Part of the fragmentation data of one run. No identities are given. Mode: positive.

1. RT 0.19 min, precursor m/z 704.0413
(83.0182, 34), (84.0846, 15), (86.1010, 26), (263.7164, 15), (324.8923, 20), (338.8714, 14), (367.7230, 21), (469.0097, 20), (557.8040, 23), (575.7723, 21), (577.6841, 19), (586.7805, 20), (643.8998, 20), (644.0128, 999), (644.9621, 44), (645.0110, 235), (646.0156, 58)

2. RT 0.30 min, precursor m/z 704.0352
(83.0226, 45), (174.9499, 16), (287.9429, 26), (352.2781, 13), (415.1262, 15), (569.4327, 22), (581.9988, 35), (593.8955, 20), (596.0306, 14), (602.0135, 39), (623.0308, 13), (643.9279, 17), (644.0081, 999), (644.1452, 30), (645.0225, 151), (646.0226, 14), (647.6711, 14), (648.5073, 13)

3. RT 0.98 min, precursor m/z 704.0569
(83.0234, 19), (401.8601, 32), (460.8335, 21), (461.9091, 20), (511.7609, 36), (516.8170, 20), (602.0208, 29), (619.9321, 26), (622.0420, 26), (640.4073, 16), (640.6390, 20), (641.4882, 27), (643.9186, 33), (644.0112, 999), (644.1188, 29), (645.0055, 150), (645.9338, 19), (646.0160, 107)

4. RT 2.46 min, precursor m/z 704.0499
(83.0244, 40), (262.9300, 31), (271.0492, 29), (304.0016, 45), (324.8110, 29), (346.1607, 45), (380.9443, 45), (420.7741, 29), (444.8031, 28), (526.8068, 26), (561.3278, 33), (570.7778, 29), (593.6790, 50), (643.8809, 58), (644.0100, 999), (645.0103, 148), (645.0496, 110), (646.0134, 68)

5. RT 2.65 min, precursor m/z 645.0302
(163.0898, 280), (350.8931, 203), (392.9082, 246), (442.8473, 161), (446.8609, 161), (454.2286, 186), (468.9003, 186), (518.8399, 144), (536.7864, 195), (537.7358, 169), (548.6819, 186), (566.8176, 390), (602.0056, 136), (642.3069, 220), (645.0218, 999)

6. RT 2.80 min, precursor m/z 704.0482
(132.9859, 48), (174.9996, 49), (356.8910, 61), (429.8412, 58), (445.9240, 51), (459.9616, 46), (461.6745, 54), (496.7615, 37), (583.8673, 37), (589.9442, 71), (593.6989, 39), (597.9227, 43), (606.3118, 53), (640.9984, 172), (644.0132, 999), (645.0133, 305), (684.7130, 60), (702.4805, 43)

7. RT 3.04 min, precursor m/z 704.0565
(90.9688, 34), (132.9937, 44), (135.0051, 28), (294.8806, 46), (308.8483, 26), (400.9906, 43), (458.8612, 55), (508.8067, 26), (560.6835, 40), (565.7975, 41), (617.0144, 34), (642.8260, 33), (643.8719, 32), (643.9131, 28), (644.0120, 999), (645.0127, 200), (646.0223, 115), (680.0164, 31)

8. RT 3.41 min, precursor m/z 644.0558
(83.0242, 652), (191.0310, 387), (306.8752, 367), (317.0559, 489), (337.1030, 469), (354.7545, 510), (380.7093, 550), (482.7344, 510), (498.8351, 387), (500.7450, 489), (534.9445, 999), (555.0538, 958), (584.6409, 469), (596.8160, 428), (625.3866, 428), (635.9958, 571)

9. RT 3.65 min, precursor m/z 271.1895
(80.9508, 56), (97.9891, 85), (135.0765, 89), (181.0231, 85), (189.9227, 91), (189.9506, 100), (213.0131, 66), (247.0380, 131), (255.1682, 60), (271.1891, 999)

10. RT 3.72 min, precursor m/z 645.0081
(116.9208, 547), (140.9774, 856), (141.0110, 595), (226.9525, 785), (262.9002, 904), (265.0607, 571), (272.9058, 856), (311.1176, 642), (372.9132, 999), (381.8713, 714), (385.8506, 595), (414.2274, 928), (444.8360, 856), (452.8834, 500), (473.9130, 928), (528.8161, 571), (562.9213, 523), (618.9644, 642)

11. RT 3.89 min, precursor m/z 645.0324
(98.9891, 586), (119.0126, 379), (252.8995, 655), (262.9248, 517), (284.8342, 379), (466.7704, 878), (466.8945, 500), (490.8450, 413), (519.0267, 482), (523.7319, 431), (528.8737, 655), (579.9843, 396), (585.7291, 413), (585.9046, 465), (596.9685, 689), (631.9993, 431), (633.0579, 396), (645.0240, 999)

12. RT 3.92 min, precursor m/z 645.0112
(80.9511, 904), (201.0080, 618), (226.9577, 999), (267.2475, 785), (294.9157, 832), (300.8337, 500), (435.9542, 547), (458.8445, 928), (497.0412, 428), (510.1447, 642), (512.7539, 785), (534.7936, 476), (579.3200, 595), (583.0415, 951)

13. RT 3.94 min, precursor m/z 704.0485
(102.1143, 63), (231.1183, 128), (328.9281, 78), (340.8728, 73), (495.8432, 60), (499.0027, 92), (534.8166, 63), (537.2703, 71), (576.8176, 71), (579.0605, 73), (590.9551, 81), (640.7498, 89), (644.0083, 999), (644.2184, 63), (645.0184, 212), (646.0402, 81), (660.8366, 78), (664.7518, 73)

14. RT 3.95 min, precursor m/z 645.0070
(248.8526, 500), (286.8939, 433), (299.1147, 682), (402.8537, 333), (418.7682, 483), (446.8079, 699), (485.8054, 333), (487.8368, 483), (495.1113, 566), (507.7561, 433), (508.8691, 433), (524.9987, 549), (563.9736, 333), (578.9304, 516), (582.7966, 999), (604.8137, 333), (642.2625, 350), (645.0066, 833)

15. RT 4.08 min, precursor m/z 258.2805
(80.9470, 60), (83.0226, 52), (97.9799, 43), (155.1320, 58), (167.0621, 78), (182.9862, 76), (187.0924, 50), (196.9963, 67), (197.0790, 47), (200.0288, 45), (214.8493, 60), (217.0430, 69), (222.1957, 54), (226.1121, 52), (230.8689, 60), (240.2583, 61), (247.1187, 45), (258.2793, 999)

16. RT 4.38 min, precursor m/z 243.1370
(183.0558, 133), (184.8360, 53), (220.8862, 72), (223.1461, 75), (243.1368, 999)

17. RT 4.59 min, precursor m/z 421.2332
(117.0957, 137), (173.0428, 89), (187.0339, 51), (248.8127, 56), (249.1171, 83), (254.9597, 98), (272.9942, 74), (284.7939, 74), (284.8829, 74), (311.1777, 101), (317.8647, 95), (321.1420, 259), (338.9764, 80), (350.8698, 92), (365.1857, 128), (399.2193, 101), (399.8801, 113), (421.2364, 999)

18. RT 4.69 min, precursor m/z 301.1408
(86.1201, 61), (147.0663, 89), (187.1125, 68), (240.0723, 71), (245.0770, 91), (269.1218, 99), (280.0565, 76), (299.1832, 71), (301.1439, 999)

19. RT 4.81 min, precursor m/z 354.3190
(75.0273, 103), (77.0088, 140), (145.1063, 60), (147.0816, 80), (149.1042, 200), (158.9657, 131), (210.0703, 77), (233.1977, 88), (271.0985, 46), (274.0948, 83), (307.2242, 97), (313.2900, 185), (313.9934, 71), (314.2937, 94), (331.3023, 999), (331.3696, 80), (350.3364, 83), (354.3143, 137)

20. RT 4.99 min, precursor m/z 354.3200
(75.0293, 189), (85.0473, 69), (89.0433, 137), (117.0763, 171), (121.1040, 67), (131.0913, 98), (141.1153, 108), (142.8202, 75), (147.0837, 142), (163.1138, 65), (218.8647, 67), (295.2875, 114), (312.0235, 92), (313.2901, 383), (326.3707, 112), (331.3033, 999), (332.3008, 200), (354.3198, 323)

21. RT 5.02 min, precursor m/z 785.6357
(125.0039, 68), (132.0702, 90), (132.9687, 80), (181.9025, 80), (183.8087, 63), (184.0726, 999), (185.0752, 107), (225.8803, 112), (305.0031, 61), (308.7606, 68), (313.3074, 124), (381.8633, 66), (704.0541, 78), (723.4995, 68), (723.5461, 80), (725.0070, 63), (782.6459, 66), (783.6415, 83)

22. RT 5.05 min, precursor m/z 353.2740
(97.1066, 89), (99.0638, 92), (127.0936, 97), (128.1559, 116), (131.0936, 193), (145.0955, 97), (147.0797, 210), (153.1683, 99), (173.1337, 94), (195.2094, 82), (218.1345, 106), (230.2755, 193), (243.2903, 89), (313.2944, 500), (331.3025, 999), (332.3060, 94), (332.8852, 92), (333.3061, 97)

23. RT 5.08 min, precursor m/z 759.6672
(80.9527, 61), (125.0009, 104), (184.0729, 999), (283.8394, 72), (321.0336, 78), (376.9780, 38), (380.8444, 68), (457.8049, 59), (472.7358, 63), (485.8138, 68), (611.8353, 59), (624.6862, 36), (660.9984, 49), (704.4040, 61), (704.9647, 85), (720.0832, 55)

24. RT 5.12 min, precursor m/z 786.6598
(146.9834, 41), (165.1081, 50), (184.0430, 44), (184.0747, 999), (184.1082, 52), (185.0752, 71), (186.0665, 34), (215.0612, 35), (299.0515, 47), (309.1346, 40), (450.7982, 36), (524.3713, 40), (610.7027, 40), (687.5829, 38), (688.5086, 45), (701.5452, 41), (718.9030, 41), (737.0848, 38)

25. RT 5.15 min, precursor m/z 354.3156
(75.0253, 140), (77.0083, 264), (78.0028, 92), (99.0637, 132), (111.1163, 124), (113.0828, 135), (117.0739, 164), (127.0957, 89), (131.0891, 315), (148.0889, 94), (175.1529, 102), (215.1793, 110), (295.2937, 89), (313.2974, 425), (331.3056, 999), (332.3059, 118), (338.3418, 283), (339.3574, 92)

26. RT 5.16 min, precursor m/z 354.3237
(75.0277, 142), (77.0086, 323), (85.1051, 101), (99.0675, 90), (111.1207, 140), (127.0968, 110), (129.0727, 88), (142.1260, 88), (157.1147, 96), (170.1442, 126), (296.2819, 107), (310.3264, 88), (313.2907, 665), (314.2922, 159), (331.3037, 999), (332.3092, 257), (338.3507, 126), (349.3145, 170)

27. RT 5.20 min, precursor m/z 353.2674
(80.9512, 84), (93.0377, 95), (95.0185, 87), (111.0615, 118), (129.0742, 164), (143.0911, 93), (167.1768, 80), (209.1887, 95), (313.2918, 657), (314.2952, 122), (319.7558, 84), (331.3034, 972), (332.3023, 220), (336.3078, 109), (338.3450, 89), (349.3170, 115), (351.2702, 82), (353.2694, 999)

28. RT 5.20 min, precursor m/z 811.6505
(146.9892, 64), (184.0745, 999), (220.8528, 59), (274.9156, 46), (278.8302, 61), (305.7096, 61), (327.0939, 46), (366.1456, 54), (395.3224, 44), (412.7075, 46), (499.0580, 61), (624.5775, 44), (626.5119, 59), (627.5364, 160), (634.9045, 42), (646.7825, 49), (686.6497, 56), (748.5972, 67)

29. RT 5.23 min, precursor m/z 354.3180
(75.0272, 147), (77.0079, 180), (89.0421, 104), (93.0412, 97), (101.0427, 155), (113.0799, 170), (117.0740, 173), (123.0644, 94), (129.0742, 86), (149.0973, 112), (165.0921, 86), (293.2751, 97), (295.2809, 219), (296.2907, 170), (313.2972, 346), (314.2948, 147), (331.3036, 999), (332.2969, 109)

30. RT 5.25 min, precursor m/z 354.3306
(79.0241, 75), (83.0858, 86), (95.0210, 136), (99.0630, 183), (107.9715, 81), (111.0648, 84), (111.1134, 79), (113.0747, 189), (131.0732, 92), (131.0885, 112), (145.1060, 132), (163.1182, 84), (295.2791, 92), (313.2926, 172), (331.3027, 999), (332.3049, 154), (333.3074, 231), (349.3128, 176)

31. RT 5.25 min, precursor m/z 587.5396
(118.9563, 77), (194.0007, 70), (211.1181, 87), (271.1228, 60), (286.8767, 68), (343.9256, 65), (441.0596, 48), (474.1678, 46), (487.9251, 87), (503.7100, 43), (568.1696, 48), (582.8475, 51), (583.0162, 87), (587.5467, 999)

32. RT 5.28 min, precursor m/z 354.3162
(75.0295, 120), (77.0066, 137), (99.0524, 99), (101.0430, 140), (111.1187, 152), (113.0794, 241), (114.0798, 87), (129.0768, 116), (131.0911, 130), (135.0825, 130), (147.0845, 111), (170.8400, 94), (295.2820, 123), (313.2897, 217), (331.2607, 130), (331.3028, 999), (332.3057, 234), (354.3187, 344)

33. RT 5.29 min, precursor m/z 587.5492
(180.8747, 70), (184.8869, 72), (206.8929, 92), (254.9488, 75), (256.8191, 44), (284.2542, 57), (299.2578, 120), (300.1477, 66), (422.2853, 85), (423.1178, 85), (470.9145, 61), (501.7749, 75), (507.3773, 53), (567.2040, 50), (587.5488, 999)

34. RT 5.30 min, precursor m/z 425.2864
(111.0790, 53), (175.0063, 76), (180.0525, 122), (187.0558, 69), (188.9423, 58), (195.0964, 44), (239.2338, 55), (252.8931, 113), (309.1277, 44), (320.8621, 60), (324.0009, 81), (358.0618, 67), (416.3098, 67), (423.1826, 48), (423.4236, 60), (425.2891, 999)

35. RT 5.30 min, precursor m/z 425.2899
(198.9827, 35), (216.1447, 54), (253.0688, 51), (271.1122, 33), (323.1009, 32), (365.0335, 39), (411.8138, 42), (425.2885, 999)

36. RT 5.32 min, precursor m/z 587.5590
(184.8964, 749), (225.2633, 999), (282.8377, 458), (297.9867, 458), (345.2102, 458), (425.8157, 520), (426.8357, 479), (457.6800, 375), (462.3026, 583), (558.0116, 874)

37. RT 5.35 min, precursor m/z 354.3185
(75.0278, 61), (95.0176, 50), (107.0525, 70), (111.1159, 49), (113.0782, 54), (117.0759, 127), (121.0697, 67), (129.0747, 97), (131.0901, 57), (295.2834, 138), (296.2823, 68), (313.2910, 227), (314.2972, 99), (331.3032, 999), (332.3152, 145), (333.3133, 56), (349.3149, 61), (354.3218, 408)

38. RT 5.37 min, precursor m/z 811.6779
(80.9502, 36), (146.9862, 32), (184.0736, 999), (258.8141, 50), (360.8480, 40), (361.1882, 38), (362.2780, 36), (467.2415, 52), (636.7280, 33), (673.0927, 30), (742.5737, 44), (748.5620, 34), (749.5601, 69), (767.2826, 41), (807.6294, 54), (808.5938, 102), (809.6489, 37), (811.6740, 266)

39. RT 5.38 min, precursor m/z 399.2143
(80.9501, 72), (117.9608, 67), (158.9629, 74), (190.9013, 62), (205.0521, 72), (254.1511, 69), (260.8654, 62), (264.9282, 89), (299.1624, 62), (314.9885, 67), (328.2641, 62), (329.8994, 79), (367.9869, 96), (377.2736, 64), (379.3154, 82), (379.7780, 89), (387.0143, 232), (399.2131, 999)

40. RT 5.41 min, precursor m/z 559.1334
(82.9459, 66), (123.0459, 63), (212.0065, 96), (218.9194, 106), (232.7998, 152), (284.2945, 75), (296.8206, 68), (327.8314, 66), (345.2296, 113), (355.0690, 70), (357.0677, 84), (391.2620, 120), (427.3118, 178), (444.8256, 75), (474.7298, 70), (515.2928, 80), (556.0259, 77), (559.1352, 999)

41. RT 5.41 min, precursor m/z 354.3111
(75.0289, 75), (77.0107, 154), (95.0234, 87), (97.1059, 69), (99.0611, 79), (111.0668, 85), (117.0727, 122), (125.1335, 149), (131.0893, 210), (147.0766, 73), (180.8703, 64), (277.0776, 66), (313.2899, 391), (314.2875, 64), (329.2956, 67), (331.3067, 999), (332.3078, 166), (349.3231, 73)

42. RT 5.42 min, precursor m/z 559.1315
(223.0636, 35), (225.2842, 30), (227.9579, 32), (270.9809, 24), (287.0142, 25), (301.2086, 44), (325.1635, 30), (353.2776, 26), (356.0454, 24), (357.0731, 27), (358.0751, 86), (360.0258, 26), (371.0950, 38), (373.1014, 115), (375.8232, 25), (417.3718, 30), (539.1625, 32), (559.1339, 999)

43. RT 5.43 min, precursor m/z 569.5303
(90.9811, 61), (139.0356, 59), (206.8991, 58), (275.0851, 51), (310.2843, 53), (311.3193, 51), (317.2442, 56), (353.2673, 67), (456.9823, 53), (544.1739, 58), (552.5146, 112), (566.3382, 53), (566.5016, 61), (566.5728, 120), (566.7296, 53), (567.3026, 59), (567.5739, 148), (569.5317, 999)

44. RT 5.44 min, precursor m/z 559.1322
(138.9080, 140), (217.0116, 108), (223.0658, 108), (281.0515, 120), (291.2242, 168), (300.8105, 79), (304.9807, 89), (311.2845, 82), (336.1532, 82), (355.0646, 206), (376.0911, 98), (391.2630, 101), (474.7648, 101), (494.0394, 86), (500.0736, 101), (525.3544, 127), (557.3729, 70), (559.1390, 999)

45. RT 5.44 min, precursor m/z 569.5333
(80.9521, 105), (234.8902, 82), (285.8145, 82), (299.3074, 94), (305.9917, 88), (310.2974, 103), (310.3279, 76), (311.3176, 231), (315.1457, 73), (324.2309, 73), (325.8497, 120), (355.1898, 85), (360.1894, 114), (446.7595, 73), (566.5755, 185), (567.4380, 126), (567.5721, 185), (569.5296, 999)

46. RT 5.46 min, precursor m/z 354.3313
(75.0274, 123), (77.0073, 142), (93.0389, 111), (95.0165, 78), (99.0639, 130), (113.0793, 156), (121.0706, 66), (131.0861, 127), (132.0843, 66), (137.1003, 92), (147.0848, 107), (221.2388, 78), (239.2407, 76), (285.2526, 72), (313.2940, 331), (314.2932, 142), (331.3043, 999), (332.3086, 403)

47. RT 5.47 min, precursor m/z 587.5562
(184.0762, 762), (267.1157, 657), (279.0056, 683), (331.3016, 973), (337.2355, 841), (341.1979, 526), (353.9707, 815), (367.2658, 657), (473.2079, 526), (501.7350, 683), (505.9447, 473), (511.2632, 789), (516.7969, 789), (546.3237, 578), (546.9662, 867), (558.0130, 736), (566.9255, 526), (584.3804, 999)

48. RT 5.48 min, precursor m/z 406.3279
(107.9688, 139), (157.0461, 118), (184.0735, 268), (225.9643, 97), (242.1754, 100), (262.2506, 65), (287.1342, 130), (299.0125, 56), (302.1229, 68), (360.3272, 248), (382.9567, 71), (386.1467, 100), (406.3290, 999)

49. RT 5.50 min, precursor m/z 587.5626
(107.9679, 407), (165.0568, 814), (171.9068, 629), (189.1161, 906), (259.1104, 666), (337.1986, 537), (419.7079, 444), (421.2846, 999), (424.6876, 370), (427.9614, 370), (431.2729, 425), (446.7257, 592), (483.3253, 500), (486.0175, 685), (507.3666, 425), (548.5511, 481), (572.1575, 537), (586.0511, 721)

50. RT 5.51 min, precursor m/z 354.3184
(77.0063, 82), (113.0795, 130), (114.0863, 104), (127.0932, 74), (147.0816, 178), (149.0989, 82), (167.1812, 150), (180.1494, 74), (236.0890, 76), (247.2110, 87), (295.2834, 180), (313.2930, 300), (314.2488, 74), (314.2911, 178), (331.3011, 999), (332.3059, 352), (349.3237, 87), (354.3167, 984)

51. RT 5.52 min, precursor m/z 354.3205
(77.0073, 164), (99.0634, 71), (101.0418, 103), (117.0757, 122), (129.0732, 122), (131.0912, 88), (135.0881, 107), (145.1051, 132), (147.0848, 157), (148.0894, 69), (183.1531, 69), (295.2925, 151), (296.2858, 78), (313.2962, 365), (331.3023, 999), (332.3054, 264), (349.3215, 111), (354.3196, 317)

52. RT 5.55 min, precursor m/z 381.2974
(80.9501, 136), (81.0654, 97), (173.9931, 97), (184.0683, 197), (195.1248, 109), (224.9854, 91), (236.8942, 54), (237.1071, 64), (256.1595, 64), (267.0902, 67), (319.3032, 94), (363.3244, 58), (377.3273, 58), (381.3031, 999)

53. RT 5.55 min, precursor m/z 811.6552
(124.9996, 25), (131.0879, 27), (184.0744, 999), (185.0777, 67), (247.1544, 33), (256.8133, 27), (384.8190, 36), (437.8737, 28), (453.7213, 24), (587.3898, 27), (625.1382, 28), (625.5225, 31), (766.5246, 26), (807.3642, 25), (808.5829, 27), (808.6365, 57), (809.5584, 28), (811.6660, 279)

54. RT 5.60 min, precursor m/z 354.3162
(111.0633, 97), (111.1212, 80), (113.0798, 138), (128.0772, 83), (154.1705, 133), (181.1360, 86), (195.0941, 94), (226.2029, 83), (285.2637, 77), (295.2820, 91), (313.2891, 327), (315.2971, 94), (331.3024, 999), (332.2675, 125), (332.3070, 172), (333.3037, 86), (339.2178, 75), (354.3139, 246)

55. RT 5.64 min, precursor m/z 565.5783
(184.8860, 130), (223.1406, 139), (226.9476, 174), (281.2917, 300), (282.2775, 999), (283.2788, 287), (299.2973, 421), (309.3296, 682), (310.3107, 695), (311.3122, 265), (325.9171, 156), (327.3362, 447), (328.3432, 135), (369.7920, 130), (437.3131, 139), (467.3716, 148), (529.1486, 143), (547.5618, 130)

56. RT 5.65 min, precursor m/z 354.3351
(77.0061, 320), (78.0379, 66), (97.1049, 66), (107.0549, 83), (111.1213, 81), (113.0782, 91), (117.0709, 89), (129.0948, 74), (131.0899, 337), (145.1071, 66), (149.1045, 95), (160.1239, 74), (161.1007, 79), (219.1815, 72), (259.8816, 68), (313.2921, 283), (331.3024, 999), (332.3010, 188)

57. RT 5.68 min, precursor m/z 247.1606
(107.9686, 54), (118.9703, 97), (124.0898, 999), (125.0897, 172), (148.0911, 103), (149.0916, 73), (165.1025, 77), (185.1286, 71), (189.0923, 45), (206.1389, 58), (212.1475, 164), (247.1634, 131)

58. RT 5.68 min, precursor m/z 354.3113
(75.0277, 154), (77.0072, 103), (91.0403, 111), (95.0171, 148), (100.0888, 98), (111.0630, 108), (111.1223, 98), (113.0785, 176), (117.0765, 189), (147.0855, 176), (169.1438, 83), (253.2476, 133), (295.2829, 164), (313.2911, 382), (314.2928, 191), (331.3030, 999), (349.3202, 143), (352.1422, 88)

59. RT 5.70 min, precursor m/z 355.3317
(95.0171, 151), (99.0617, 96), (111.1189, 111), (113.0648, 96), (129.0730, 105), (155.1241, 84), (161.1047, 102), (185.0453, 160), (196.8604, 117), (293.1079, 169), (293.1689, 143), (299.1281, 117), (313.2946, 390), (314.2918, 102), (331.3046, 999), (332.3093, 312), (349.3190, 236), (353.1666, 93)

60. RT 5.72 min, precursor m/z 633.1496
(225.0488, 25), (235.1718, 22), (280.8595, 22), (300.0582, 38), (303.0606, 23), (329.0712, 32), (355.0683, 50), (356.0654, 26), (357.0712, 98), (359.0502, 24), (361.0276, 60), (371.1012, 54), (372.0997, 24), (373.0986, 80), (405.3212, 23), (469.3594, 27), (547.0629, 25), (633.1492, 999)

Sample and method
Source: Homo sapiens
Acquired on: maXis
Study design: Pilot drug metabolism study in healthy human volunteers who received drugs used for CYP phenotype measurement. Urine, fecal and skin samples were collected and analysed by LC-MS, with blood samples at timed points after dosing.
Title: DrugMetabolism
MassIVE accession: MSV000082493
